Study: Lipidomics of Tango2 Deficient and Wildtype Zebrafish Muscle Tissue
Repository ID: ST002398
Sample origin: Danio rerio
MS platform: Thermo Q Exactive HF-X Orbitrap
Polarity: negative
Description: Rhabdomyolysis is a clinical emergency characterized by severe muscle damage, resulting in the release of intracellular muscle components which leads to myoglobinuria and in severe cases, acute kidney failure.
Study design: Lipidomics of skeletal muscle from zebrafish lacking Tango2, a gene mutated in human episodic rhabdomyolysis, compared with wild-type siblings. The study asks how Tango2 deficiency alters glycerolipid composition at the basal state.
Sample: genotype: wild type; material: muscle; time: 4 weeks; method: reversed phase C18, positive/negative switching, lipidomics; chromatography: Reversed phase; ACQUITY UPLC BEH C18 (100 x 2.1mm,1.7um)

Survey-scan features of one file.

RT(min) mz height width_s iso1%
6.11 512.114 4.5e5 11 -
6.11 502.102 4.0e5 8 -
6.11 249.978 2.2e5 21 -
6.14 453.396 9.5e5 19 44
6.14 218.921 4.7e5 27 -
6.14 510.118 4.4e5 11 -
6.14 460.155 4.1e5 118 -
6.14 926.579 3.3e5 20 -
6.14 385.009 2.4e5 49 -
6.14 365.004 1.9e5 23 -
6.16 838.087 3.0e5 51 -
6.16 920.168 2.6e5 20 -
6.16 358.994 1.4e5 14 -
6.18 436.028 2.0e5 38 -
6.18 297.244 2.0e5 13 -
6.18 203.832 1.8e5 18 -
6.18 473.005 1.4e5 10 -
6.21 266.987 2.4e5 38 -
6.23 415.019 2.1e5 14 -
6.23 303.006 1.9e5 10 -
6.26 862.595 8.8e5 13 -
6.26 863.515 7.8e5 11 -
6.26 669.460 3.4e5 55 -
6.26 823.076 3.1e5 48 -
6.28 837.518 3.6e5 7 -
6.28 301.673 2.7e5 23 -
6.30 468.107 6.3e5 10 -
6.30 470.104 5.8e5 14 -
6.30 838.527 3.5e5 16 -
6.30 216.989 2.7e5 59 -
6.30 257.003 1.7e5 16 -
6.32 218.926 8.9e5 11 -
6.32 866.595 5.9e5 16 -
6.32 437.401 5.7e5 13 -
6.32 242.176 2.8e5 27 -
6.32 319.817 2.8e5 24 -
6.35 283.264 2.2e5 6 -
6.35 493.113 1.8e5 11 -
6.35 379.000 1.5e5 10 -
6.37 411.135 6.9e5 13 -
6.37 518.144 6.6e5 13 -
6.37 520.141 5.2e5 11 -
6.37 508.342 3.8e5 11 -
6.37 862.525 3.3e5 31 -
6.37 861.056 2.9e5 40 -
6.37 218.934 2.3e5 11 -
6.37 854.514 2.1e5 10 -
6.37 373.010 2.0e5 37 -
6.37 405.016 1.8e5 6 -
6.37 217.850 1.7e5 14 -
6.39 482.167 1.3e6 16 29
6.39 409.138 7.3e5 14 -
6.39 332.113 2.9e5 78 -
6.39 228.969 2.1e5 34 -
6.42 863.530 1.2e6 20 41
6.42 976.596 9.9e5 11 55
6.42 863.577 4.8e5 7 -
6.42 824.546 2.6e5 20 -
6.42 254.986 1.6e5 17 -
6.44 415.017 2.3e5 41 -
6.44 204.989 2.3e5 15 -
6.44 539.031 2.0e5 6 -
6.44 491.049 1.6e5 13 -
6.44 356.997 1.3e5 24 -
6.47 218.929 5.7e5 21 -
6.47 681.046 4.1e5 136 -
6.47 858.553 3.5e5 20 -
6.47 763.608 1.9e5 8 -
6.47 374.245 1.8e5 8 -
6.49 863.552 8.0e5 10 -
6.49 381.338 1.7e5 20 -
6.49 393.016 1.5e5 14 -
6.51 321.814 2.9e5 25 -
6.51 672.208 2.2e5 8 -
6.51 244.984 1.9e5 32 -
6.51 228.989 1.9e5 37 -
6.51 291.006 1.8e5 11 -
6.54 668.213 8.2e5 7 24
6.54 427.322 5.0e5 11 -
6.54 507.369 4.1e5 14 -
6.54 401.004 2.3e5 11 -
6.54 381.232 2.1e5 14 -
6.54 203.832 1.7e5 7 -
6.56 862.580 5.0e5 21 -
6.56 914.580 2.8e5 13 -
6.56 471.025 2.8e5 86 -
6.56 227.795 2.1e5 79 -
6.58 467.411 4.3e5 14 -
6.58 366.220 2.6e5 9 -
6.58 379.000 2.2e5 20 -
6.58 434.026 2.0e5 15 -
6.58 249.978 2.0e5 15 -
6.58 235.926 1.9e5 22 -
6.61 218.921 3.9e5 13 -
6.61 551.470 2.9e5 28 -
6.61 367.034 1.8e5 33 -
6.61 281.002 1.3e5 18 -
6.63 863.506 7.6e5 17 -
6.63 301.688 3.9e5 10 -
6.63 332.997 2.5e5 32 -
